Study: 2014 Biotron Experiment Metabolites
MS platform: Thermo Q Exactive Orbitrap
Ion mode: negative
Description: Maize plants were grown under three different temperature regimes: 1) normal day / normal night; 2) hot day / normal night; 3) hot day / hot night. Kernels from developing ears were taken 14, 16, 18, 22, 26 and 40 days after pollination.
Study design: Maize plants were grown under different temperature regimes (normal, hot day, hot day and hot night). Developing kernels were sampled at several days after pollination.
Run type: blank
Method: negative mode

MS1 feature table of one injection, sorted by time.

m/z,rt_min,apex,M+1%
174.9814,10.49,1.9e4,-
90.9854,10.49,1.6e4,-
140.9860,10.49,6.9e4,-
94.9945,10.49,1.6e4,-
75.0080,10.50,6.6e4,-
129.9363,10.50,3.6e4,-
379.0099,10.50,2.2e4,-
167.0711,10.50,1.8e4,-
118.9267,10.50,3.8e4,-
113.1101,10.50,1.9e4,-
90.9801,10.51,3.4e4,-
112.9535,10.52,4.2e4,-
89.0240,10.52,1.3e5,-
420.9060,10.52,4.2e4,-
118.0296,10.52,2.4e4,-
91.0126,10.53,5.7e4,-
98.9649,10.53,1.9e4,-
93.0075,10.53,1.0e5,-
189.8889,10.53,1.9e4,-
144.9772,10.54,1.6e4,-
118.9267,10.54,3.3e4,-
129.0194,10.54,3.1e4,-
132.9462,10.54,1.6e4,-
211.0973,10.55,2.9e4,-
186.9387,10.55,1.6e4,-
237.1103,10.56,5.5e4,-
305.0980,10.56,2.2e4,-
91.0258,10.56,3.5e4,-
256.9203,10.56,1.6e4,-
140.9861,10.57,6.4e4,-
113.0167,10.57,3.8e4,-
141.0193,10.57,1.9e4,-
118.9267,10.57,3.6e4,-
113.0116,10.58,1.9e4,-
240.9107,10.58,1.6e4,-
75.0080,10.59,7.8e4,-
264.9344,10.59,1.7e4,-
171.0661,10.59,1.5e4,-
450.2780,10.59,1.8e4,-
90.9852,10.59,1.6e4,-
